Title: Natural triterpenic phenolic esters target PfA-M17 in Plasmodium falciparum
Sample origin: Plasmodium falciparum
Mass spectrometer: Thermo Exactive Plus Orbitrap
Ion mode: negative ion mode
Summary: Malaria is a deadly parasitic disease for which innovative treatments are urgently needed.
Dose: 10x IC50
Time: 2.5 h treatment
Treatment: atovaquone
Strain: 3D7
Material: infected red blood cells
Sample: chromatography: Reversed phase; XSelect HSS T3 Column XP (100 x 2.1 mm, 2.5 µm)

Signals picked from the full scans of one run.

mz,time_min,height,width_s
527.369,18.72,1.2e6,21
304.176,18.72,1.2e6,7
521.359,18.72,1.1e6,6
489.354,18.72,7.0e5,7
536.369,18.72,6.3e5,7
545.453,18.72,5.6e5,6
578.453,18.72,5.4e5,4
357.275,18.73,2.0e6,6
484.339,18.73,9.1e5,6
464.312,18.73,6.2e5,4
346.184,18.73,6.2e5,5
350.233,18.73,5.5e5,6
470.396,18.73,4.4e5,8
557.380,18.74,1.9e6,6
297.170,18.74,1.6e6,6
303.192,18.74,5.9e5,11
253.144,18.74,4.3e5,5
537.354,18.74,4.4e6,4
346.223,18.74,3.3e6,6
519.343,18.74,2.3e6,4
498.354,18.74,1.2e6,5
358.204,18.74,1.0e6,10
580.468,18.74,7.7e5,6
565.385,18.74,7.6e5,8
551.369,18.74,5.7e5,11
599.390,18.74,5.3e5,8
609.411,18.74,5.0e5,4
254.212,18.74,4.9e5,6
472.150,18.74,4.7e5,4
255.160,18.74,4.4e5,11
567.364,18.74,4.3e5,8
330.228,18.75,2.3e6,7
554.380,18.75,1.8e6,6
579.400,18.75,1.2e6,7
595.396,18.75,8.9e5,8
577.385,18.75,8.4e5,6
341.208,18.75,7.9e5,8
505.328,18.75,7.3e5,6
594.411,18.75,6.3e5,6
266.212,18.75,5.3e5,7
555.364,18.75,5.1e5,10
257.187,18.76,2.6e6,6
575.369,18.76,2.3e6,4
468.116,18.76,8.0e5,7
373.140,18.76,6.3e5,5
592.395,18.76,5.3e5,6
314.152,18.76,5.2e5,5
613.406,18.77,2.2e6,5
451.354,18.77,1.9e6,6
402.210,18.77,1.3e6,6
538.385,18.77,1.1e6,8
301.212,18.78,3.2e6,6
596.427,18.78,1.3e6,6
610.405,18.78,9.2e5,6
290.197,18.78,6.9e5,6
636.494,18.78,6.8e5,7
401.214,18.78,6.4e5,6
568.395,18.78,5.1e5,6
468.343,18.78,5.1e5,9
321.218,18.78,5.1e5,6
395.291,18.79,2.8e6,11
607.396,18.79,5.8e5,7
328.285,18.80,3.8e6,6
420.275,18.80,3.4e6,4
271.202,18.80,9.3e5,19
935.223,18.81,3.8e6,6
383.291,18.81,2.5e6,4
479.385,18.81,7.3e5,6
533.432,18.81,6.1e5,4
580.432,18.81,4.6e5,8
451.317,18.81,4.3e5,8
467.108,18.82,4.4e6,6
298.165,18.82,3.7e6,11
354.264,18.82,2.6e6,6
441.333,18.82,2.6e6,5
477.369,18.82,1.4e6,5
452.301,18.82,1.3e6,4
382.259,18.82,8.0e5,5
455.348,18.82,4.3e5,17
352.249,18.83,4.1e6,5
424.306,18.83,3.6e6,6
426.322,18.83,1.7e6,6
400.306,18.83,1.5e6,4
305.173,18.83,1.4e6,4
437.301,18.83,1.1e6,7
384.275,18.83,1.0e6,6
440.301,18.83,8.7e5,9
319.215,18.83,8.6e5,6
428.301,18.83,8.6e5,6
356.280,18.83,8.4e5,9
510.390,18.83,7.7e5,6
396.275,18.83,7.0e5,5
411.322,18.83,6.5e5,10
443.312,18.83,5.0e5,4
426.286,18.83,4.9e5,6
444.296,18.83,4.8e5,7
479.348,18.83,4.6e5,6
318.228,18.83,4.5e5,7
368.244,18.84,2.6e6,4
422.291,18.84,1.9e6,6
329.208,18.84,1.7e6,6
566.453,18.84,1.0e6,7
438.285,18.84,9.6e5,6
255.171,18.84,8.9e5,7
471.307,18.84,7.2e5,4
398.290,18.84,6.8e5,6
398.254,18.84,6.6e5,7
299.149,18.84,6.0e5,7
399.286,18.85,1.4e6,8
439.353,18.85,6.8e5,6
283.239,18.85,6.1e5,7
360.292,18.86,1.1e6,6
368.280,18.86,7.5e5,6
484.375,18.86,5.1e5,8
383.255,18.87,3.5e6,7
442.317,18.87,3.4e6,6
339.301,18.87,2.6e6,15
439.317,18.87,1.6e6,8
408.275,18.87,1.0e6,4
342.192,18.87,7.8e5,8
394.296,18.87,6.3e5,6
619.642,18.88,4.5e5,5
397.306,18.89,4.2e6,6
293.187,18.89,1.4e6,6
281.187,18.89,1.0e6,12
317.208,18.89,9.6e5,6
358.242,18.89,6.8e5,11
336.194,18.89,5.2e5,10
297.170,18.89,1.8e6,4
315.264,18.89,1.6e6,7
409.306,18.89,8.3e5,7
458.312,18.90,3.9e6,4
482.359,18.90,1.1e6,7
254.212,18.90,9.1e5,4
599.427,18.90,8.8e5,4
299.186,18.90,5.7e5,5
601.479,18.90,5.5e5,4
340.285,18.90,4.8e5,11
327.228,18.91,4.4e6,5
282.171,18.91,3.6e6,20
543.364,18.91,2.7e6,4
352.189,18.91,2.3e6,4
291.184,18.91,1.5e6,13
267.207,18.91,1.5e6,6
404.265,18.91,5.2e5,5
279.160,18.91,5.1e5,6
546.364,18.91,4.4e5,4
444.332,18.91,4.3e5,5
255.207,18.92,4.4e6,13
460.327,18.92,1.1e6,3
359.291,18.93,1.2e6,7
386.291,18.93,6.2e5,6
304.212,18.93,5.8e5,7
308.259,18.94,2.5e6,5
410.291,18.94,2.2e6,5
412.306,18.94,1.2e6,4
380.207,18.94,7.7e5,6
551.406,18.94,5.4e5,6
553.458,18.94,4.6e5,6
471.380,18.94,4.4e5,7
495.343,18.95,2.5e6,4
565.385,18.95,1.4e6,9
306.165,18.95,6.8e5,8
607.468,18.95,5.3e5,3
551.370,18.95,5.1e5,9
498.343,18.95,4.6e5,4
267.171,18.95,4.6e5,11
338.270,18.96,3.4e6,4
264.196,18.96,2.3e6,9
304.168,18.96,2.3e6,6
559.395,18.96,2.0e6,4
543.401,18.96,5.7e5,9
498.391,18.97,1.9e6,7
541.385,18.97,1.2e6,6
540.401,18.97,8.3e5,7
489.354,18.97,7.9e5,7
527.406,18.97,7.3e5,9
299.197,18.97,7.0e5,10
278.152,18.97,6.8e5,6
555.473,18.97,5.5e5,8
581.453,18.97,4.7e5,3
579.401,18.98,3.1e6,6
384.239,18.98,2.2e6,6
469.328,18.98,1.5e6,7
344.207,18.98,8.2e5,59
627.421,18.98,8.0e5,6
315.192,18.98,7.0e5,6
310.211,18.98,4.5e5,3
368.316,18.99,1.3e6,6
389.244,18.99,8.2e5,7
324.181,18.99,6.7e5,12
577.432,18.99,5.3e5,4
334.249,19.00,1.5e6,6
525.390,19.00,1.1e6,8
250.217,19.00,8.0e5,5
304.193,19.00,7.7e5,7
582.411,19.00,7.1e5,7
645.459,19.00,4.9e5,3
598.443,19.00,4.6e5,7
329.244,19.01,2.7e6,7
